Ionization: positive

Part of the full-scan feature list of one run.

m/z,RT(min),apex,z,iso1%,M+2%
117.970,8.35,4.1e0,-,-,-
154.994,8.35,2.1e1,-,-,-
184.984,8.35,1.3e1,-,-,-
158.161,8.37,4.1e0,-,-,-
117.936,8.38,7.1e0,-,-,-
102.089,8.39,9.1e0,-,-,-
101.504,8.40,3.0e0,-,-,-
102.034,8.41,4.3e0,-,-,-
100.011,8.41,6.9e0,-,-,-
101.046,8.41,2.0e0,-,-,-
131.977,8.42,6.1e0,-,-,-
114.972,8.43,1.1e1,-,-,-
149.961,8.43,6.6e0,-,-,-
271.190,8.45,4.1e0,-,-,-
178.991,8.46,3.0e0,-,-,-
156.970,8.46,1.8e1,-,-,-
137.983,8.46,4.1e0,-,-,-
182.966,8.47,1.1e1,-,-,-
140.997,8.47,1.0e1,-,-,-
165.995,8.47,8.1e0,-,-,-
102.511,8.47,2.0e0,-,-,-
201.005,8.48,7.1e0,-,-,-
145.934,8.49,1.6e1,-,-,-
182.190,8.50,3.0e0,-,-,-
112.527,8.51,5.1e0,-,-,-
102.092,8.52,7.1e0,-,-,-
158.006,8.53,1.3e1,-,-,-
113.015,8.53,1.1e1,-,-,-
114.969,8.54,1.4e1,-,-,-
130.011,8.54,1.2e1,-,-,-
124.959,8.54,9.1e0,-,-,-
100.015,8.54,7.1e0,-,-,-
142.998,8.55,6.1e0,-,-,-
144.991,8.56,6.5e0,-,-,-
223.991,8.56,3.0e0,-,-,-
158.004,8.57,1.7e1,-,-,-
111.524,8.57,1.2e1,-,-,-
137.987,8.57,6.1e0,-,-,-
126.962,8.57,5.1e0,-,-,-
169.978,8.58,1.2e1,-,-,-
102.091,8.58,7.1e0,-,-,-
112.963,8.59,2.4e1,-,-,-
113.017,8.59,1.1e1,-,-,-
157.088,8.59,2.0e0,-,-,-
241.890,8.60,1.8e1,-,-,-
246.867,8.60,2.0e0,-,-,-
111.521,8.61,1.6e1,-,-,-
156.970,8.61,1.3e1,-,-,-
182.195,8.61,3.0e0,-,-,-
114.016,8.62,2.0e0,-,-,-
109.024,8.62,2.0e0,-,-,-
124.950,8.62,2.0e0,-,-,-
143.963,8.63,1.8e1,-,-,-
178.989,8.63,3.6e0,-,-,-
111.987,8.63,2.9e1,-,-,-
101.010,8.63,6.1e0,-,-,-
129.958,8.63,3.0e0,-,-,-
115.968,8.64,1.5e1,-,-,-
139.989,8.65,1.7e1,-,-,-
114.975,8.65,1.0e1,-,-,-
159.966,8.66,1.3e1,-,-,-
112.956,8.67,1.1e1,-,-,-
154.993,8.69,1.7e1,-,-,-
111.982,8.70,2.3e1,-,-,-
102.085,8.70,2.0e0,-,-,-
286.886,8.71,5.3e0,-,-,-
139.027,8.71,4.1e0,-,-,-
139.993,8.73,1.8e1,-,-,-
115.965,8.74,1.9e1,-,-,-
124.960,8.74,5.1e0,-,-,-
140.954,8.74,5.1e0,-,-,-
137.964,8.74,5.1e0,-,-,-
169.982,8.75,2.0e1,-,-,-
114.975,8.77,9.4e0,-,-,-
131.970,8.77,6.1e0,-,-,-
139.987,8.78,2.1e1,-,-,-
147.963,8.78,6.1e0,-,-,-
158.005,8.79,2.2e1,-,-,-
102.128,8.79,4.7e0,-,-,-
124.954,8.79,4.1e0,-,-,-
109.523,8.80,3.0e0,-,-,-
146.976,8.83,5.1e0,-,-,-
163.991,8.83,5.1e0,-,-,-
208.948,8.83,4.1e0,-,-,-
873.088,8.83,2.0e0,-,-,-
102.015,8.84,7.1e0,-,-,-
127.974,8.84,3.0e0,-,-,-
182.982,8.85,2.4e1,-,-,-
241.891,8.85,1.8e1,-,-,-
153.132,8.85,3.0e0,-,-,-
149.956,8.86,6.1e0,-,-,-
143.958,8.87,1.0e1,-,-,-
131.971,8.87,8.1e0,-,-,-
103.961,8.87,2.0e0,-,-,-
111.521,8.90,2.0e1,-,-,-
156.972,8.90,1.1e1,-,-,-
114.015,8.90,2.5e0,-,-,-
140.955,8.91,5.1e0,-,-,-
143.038,8.91,3.0e0,-,-,-
159.965,8.92,2.1e1,-,-,-
115.966,8.92,1.9e1,-,-,-
241.887,8.92,1.8e1,-,-,-
117.965,8.92,1.1e1,-,-,-
101.510,8.92,5.1e0,-,-,-
286.885,8.92,3.0e0,-,-,-
100.508,8.93,2.5e1,-,-,-
147.964,8.93,4.2e0,-,-,-
110.955,8.94,3.0e0,-,-,-
171.996,8.96,1.2e1,-,-,-
208.950,8.96,6.1e0,-,-,-
110.986,8.96,3.0e0,-,-,-
113.015,8.97,1.0e1,-,-,-
304.894,8.97,3.0e0,-,-,-
1645.397,8.97,2.0e0,-,-,-
215.882,8.97,2.0e0,-,-,-
154.992,8.98,1.9e1,-,-,-
125.964,8.98,5.1e0,-,-,-
101.011,8.99,3.0e0,-,-,-
281.108,9.00,1.0e1,-,-,-
790.411,9.00,6.1e0,-,-,-
223.046,9.00,3.0e0,-,-,-
419.232,9.01,2.9e1,-,-,-
433.254,9.01,2.2e1,-,-,-
182.989,9.01,1.4e1,-,-,-
102.094,9.01,9.9e0,-,-,-
236.938,9.01,7.5e0,-,-,-
102.131,9.01,4.1e0,-,-,-
466.227,9.01,3.1e1,1,26,-
143.962,9.01,1.4e1,-,-,-
145.936,9.01,1.3e1,-,-,-
140.998,9.01,1.0e1,-,-,-
488.268,9.01,9.1e0,-,-,-
404.212,9.02,2.2e1,-,-,-
169.984,9.02,1.2e1,-,-,-
153.990,9.02,6.1e0,-,-,-
185.991,9.02,5.1e0,-,-,-
474.254,9.03,3.1e1,-,-,-
147.968,9.04,8.1e0,-,-,-
122.067,9.04,4.1e0,-,-,-
111.984,9.05,2.6e1,-,-,-
121.069,9.05,2.3e1,-,-,-
156.977,9.05,1.3e1,-,-,-
101.011,9.05,3.0e0,-,-,-
111.519,9.06,1.3e1,-,-,-
159.969,9.06,1.2e1,-,-,-
139.990,9.07,2.2e1,-,-,-
126.967,9.07,8.1e0,-,-,-
102.032,9.07,6.9e0,-,-,-
114.013,9.07,2.0e0,-,-,-
488.274,9.08,8.1e0,-,-,-
259.901,9.08,7.1e0,-,-,-
158.006,9.09,1.8e1,-,-,-
100.509,9.09,1.8e1,-,-,-
171.991,9.09,1.2e1,-,-,-
403.800,9.09,2.0e0,-,-,-
115.967,9.10,2.0e1,-,-,-
101.015,9.10,3.0e0,-,-,-
110.972,9.10,3.0e0,-,-,-
130.009,9.11,1.0e1,-,-,-
149.030,9.11,5.6e0,-,-,-
163.073,9.12,5.1e0,-,-,-
101.971,9.12,2.0e0,-,-,-
137.964,9.13,4.1e0,-,-,-
110.020,9.14,3.3e1,-,-,-
241.889,9.14,2.3e1,-,-,-
182.985,9.14,1.9e1,-,-,-
102.095,9.14,8.1e0,-,-,-
487.093,9.15,1.0e1,-,-,-
419.240,9.16,2.0e1,-,-,-
114.977,9.16,1.0e1,-,-,-
124.961,9.16,7.1e0,-,-,-
101.509,9.16,4.1e0,-,-,-
169.982,9.18,2.0e1,-,-,-
165.988,9.18,9.1e0,-,-,-
140.994,9.19,1.2e1,-,-,-
117.969,9.19,6.1e0,-,-,-
195.917,9.20,4.1e0,-,-,-
433.252,9.21,1.8e1,-,-,-
303.885,9.21,7.1e0,-,-,-
114.012,9.21,3.0e0,-,-,-
101.010,9.22,6.1e0,-,-,-
147.074,9.23,5.1e0,-,-,-
145.941,9.23,1.5e1,-,-,-
466.233,9.23,1.4e1,-,-,-
140.955,9.23,5.4e0,-,-,-
114.012,9.23,3.0e0,-,-,-
172.001,9.24,1.4e1,-,-,-
101.041,9.25,3.0e0,-,-,-
130.010,9.26,9.1e0,-,-,-
153.992,9.26,7.5e0,-,-,-
100.013,9.26,7.1e0,-,-,-
171.154,9.26,4.9e0,-,-,-
124.952,9.26,4.1e0,-,-,-
236.948,9.26,4.1e0,-,-,-
138.990,9.27,8.1e0,-,-,-
102.011,9.27,5.1e0,-,-,-
147.970,9.29,6.6e0,-,-,-
275.897,9.29,3.0e0,-,-,-
119.057,9.31,2.0e0,-,-,-
111.521,9.32,1.5e1,-,-,-
112.517,9.32,9.1e0,-,-,-
139.023,9.32,4.1e0,-,-,-
184.992,9.33,1.6e1,-,-,-
129.956,9.33,5.1e0,-,-,-
117.957,9.34,1.3e1,-,-,-
112.958,9.34,1.1e1,-,-,-
182.991,9.34,1.0e1,-,-,-
145.931,9.34,1.3e1,-,-,-
275.191,9.34,5.1e0,-,-,-
100.510,9.36,2.5e1,-,-,-
241.892,9.36,2.4e1,-,-,-
110.019,9.37,2.9e1,-,-,-
131.964,9.37,2.0e0,-,-,-
111.984,9.39,2.7e1,-,-,-
114.021,9.39,5.1e0,-,-,-
100.010,9.39,5.1e0,-,-,-
101.511,9.40,7.1e0,-,-,-
112.515,9.41,1.1e1,-,-,-
153.988,9.41,4.5e0,-,-,-
187.964,9.42,6.1e0,-,-,-
101.010,9.44,4.1e0,-,-,-
154.993,9.45,1.9e1,-,-,-
112.963,9.45,1.5e1,-,-,-
176.971,9.45,4.1e0,-,-,-
124.957,9.46,6.1e0,-,-,-
163.987,9.46,3.0e0,-,-,-
217.859,9.46,3.0e0,-,-,-
139.992,9.47,2.2e1,-,-,-
169.985,9.49,2.1e1,-,-,-
101.076,9.50,5.1e0,-,-,-
149.960,9.50,4.1e0,-,-,-
112.520,9.50,1.6e1,-,-,-
156.971,9.50,1.3e1,-,-,-
155.975,9.50,6.1e0,-,-,-
101.507,9.50,5.1e0,-,-,-
154.990,9.51,1.9e1,-,-,-
159.964,9.51,1.3e1,-,-,-
127.970,9.51,4.1e0,-,-,-
115.968,9.52,1.9e1,-,-,-
153.125,9.52,3.0e0,-,-,-
144.987,9.53,7.1e0,-,-,-
286.899,9.53,4.1e0,-,-,-
153.015,9.54,3.0e0,-,-,-
131.978,9.55,4.1e0,-,-,-
243.889,9.56,1.4e1,-,-,-
139.994,9.56,2.4e1,-,-,-
140.961,9.56,9.1e0,-,-,-
138.999,9.56,8.1e0,-,-,-
102.017,9.56,6.5e0,-,-,-
187.956,9.56,4.1e0,-,-,-
110.020,9.57,3.3e1,-,-,-
165.983,9.57,7.1e0,-,-,-
102.129,9.57,5.1e0,-,-,-
158.006,9.58,1.6e1,-,-,-
100.957,9.58,5.1e0,-,-,-
101.012,9.59,5.1e0,-,-,-
148.962,9.60,2.0e0,-,-,-
113.016,9.61,1.2e1,-,-,-
147.931,9.61,2.0e0,-,-,-
143.047,9.61,4.1e0,-,-,-
139.988,9.62,2.3e1,-,-,-
145.934,9.63,1.4e1,-,-,-
127.964,9.63,4.1e0,-,-,-
337.280,9.63,2.0e0,-,-,-
110.523,9.65,6.1e0,-,-,-
165.991,9.66,5.1e0,-,-,-
159.969,9.67,1.6e1,-,-,-
111.983,9.67,1.4e1,-,-,-
140.992,9.67,1.3e1,-,-,-
100.013,9.67,6.1e0,-,-,-
125.971,9.67,5.1e0,-,-,-
156.978,9.67,1.0e1,-,-,-
143.958,9.69,1.5e1,-,-,-
137.963,9.69,6.2e0,-,-,-
126.963,9.69,5.2e0,-,-,-
100.962,9.69,5.1e0,-,-,-
169.984,9.70,2.3e1,-,-,-
258.897,9.70,1.4e1,-,-,-
184.986,9.71,2.0e1,-,-,-
117.962,9.71,1.0e1,-,-,-
293.210,9.72,5.1e0,-,-,-
128.953,9.72,3.8e1,-,-,-
112.964,9.73,1.7e1,-,-,-
113.018,9.73,1.1e1,-,-,-
241.884,9.75,2.4e1,-,-,-
114.970,9.75,7.1e0,-,-,-
151.992,9.75,3.0e0,-,-,-
129.952,9.76,5.1e0,-,-,-
154.993,9.77,2.5e1,-,-,-
111.983,9.78,2.4e1,-,-,-
277.227,9.78,3.0e0,-,-,-
139.991,9.79,2.3e1,-,-,-
243.892,9.79,1.3e1,-,-,-
114.974,9.79,1.2e1,-,-,-
304.904,9.79,5.1e0,-,-,-
116.979,9.79,4.1e0,-,-,-
153.129,9.79,4.1e0,-,-,-
174.966,9.79,3.0e0,-,-,-
110.021,9.82,3.1e1,-,-,-
130.004,9.82,7.1e0,-,-,-
111.988,9.83,1.8e1,-,-,-
140.992,9.83,1.8e1,-,-,-
114.968,9.83,9.9e0,-,-,-
101.073,9.84,6.9e0,-,-,-
199.988,9.84,6.1e0,-,-,-
145.937,9.85,1.2e1,-,-,-
112.517,9.85,1.2e1,-,-,-
156.968,9.86,1.3e1,-,-,-
100.013,9.86,5.1e0,-,-,-
102.088,9.87,4.6e0,-,-,-
392.302,9.87,2.0e0,-,-,-
139.989,9.88,2.9e1,-,-,-
241.888,9.88,2.3e1,-,-,-
101.508,9.88,9.1e0,-,-,-
158.004,9.89,1.6e1,-,-,-
171.996,9.89,1.2e1,-,-,-
165.982,9.91,8.5e0,-,-,-
137.993,9.91,3.0e0,-,-,-
159.969,9.92,1.1e1,-,-,-
303.892,9.92,9.1e0,-,-,-
114.016,9.92,4.1e0,-,-,-
101.078,9.93,6.1e0,-,-,-
111.522,9.94,1.6e1,-,-,-
275.917,9.94,2.0e0,-,-,-
144.985,9.95,7.1e0,-,-,-
176.974,9.97,4.1e0,-,-,-
171.158,9.97,4.1e0,-,-,-
187.961,10.01,9.1e0,-,-,-
213.895,10.01,4.1e0,-,-,-
135.123,10.01,4.1e0,-,-,-
156.983,10.02,1.4e1,-,-,-
139.989,10.03,2.2e1,-,-,-
158.004,10.03,1.6e1,-,-,-
114.974,10.03,1.3e1,-,-,-
110.522,10.03,7.1e0,-,-,-
185.990,10.05,3.0e0,-,-,-
169.982,10.06,1.9e1,-,-,-
337.241,10.06,1.3e1,-,-,-
117.934,10.06,6.1e0,-,-,-
109.518,10.06,5.1e0,-,-,-
182.983,10.07,2.0e1,-,-,-
113.016,10.07,1.2e1,-,-,-
274.854,10.07,3.0e0,-,-,-
101.012,10.08,6.1e0,-,-,-
100.009,10.09,7.4e0,-,-,-
284.915,10.09,5.1e0,-,-,-
102.033,10.09,2.9e0,-,-,-
131.972,10.10,4.1e0,-,-,-
159.971,10.11,1.5e1,-,-,-
236.947,10.11,6.1e0,-,-,-
111.521,10.12,2.1e1,-,-,-
381.263,10.13,1.1e1,-,-,-
297.239,10.13,8.1e0,-,-,-
124.962,10.14,5.1e0,-,-,-
110.523,10.15,7.3e0,-,-,-
242.889,10.15,6.1e0,-,-,-
119.096,10.15,3.0e0,-,-,-
694.407,10.16,2.3e1,-,-,-
171.994,10.16,1.1e1,-,-,-
101.509,10.16,5.1e0,-,-,-
143.000,10.16,5.1e0,-,-,-
179.074,10.16,2.0e0,-,-,-
659.364,10.17,2.7e1,-,-,-
730.285,10.18,2.5e1,-,-,-
700.349,10.18,1.1e1,-,-,-
350.256,10.18,4.1e0,-,-,-
265.870,10.18,4.1e0,-,-,-
167.983,10.18,3.0e0,-,-,-
730.304,10.19,2.4e1,-,-,-
659.371,10.19,2.2e1,-,-,-
126.965,10.19,8.1e0,-,-,-
184.988,10.20,2.0e1,-,-,-
115.965,10.20,2.0e1,-,-,-
354.274,10.20,1.9e1,-,-,-
135.116,10.21,9.1e0,-,-,-
446.250,10.21,7.1e0,-,-,-
515.320,10.21,6.1e0,-,-,-
497.320,10.22,3.2e1,-,-,-
112.959,10.22,1.5e1,-,-,-
130.008,10.22,9.1e0,-,-,-
519.148,10.22,4.1e0,-,-,-
109.527,10.22,3.0e0,-,-,-
243.224,10.22,2.0e0,-,-,-
115.969,10.22,2.3e1,-,-,-
146.974,10.22,6.1e0,-,-,-
131.972,10.22,4.1e0,-,-,-
346.305,10.23,2.2e1,-,-,-
158.006,10.23,1.7e1,-,-,-
191.178,10.24,1.0e1,-,-,-
144.982,10.24,7.1e0,-,-,-
139.989,10.25,2.2e1,-,-,-
153.986,10.25,1.3e1,-,-,-
102.012,10.25,5.4e0,-,-,-
171.996,10.27,1.1e1,-,-,-
381.265,10.27,2.2e1,-,-,-
182.191,10.27,5.3e0,-,-,-
115.971,10.28,2.1e1,-,-,-
156.964,10.28,1.0e1,-,-,-
145.933,10.28,8.1e0,-,-,-
427.139,10.29,4.2e0,-,-,-
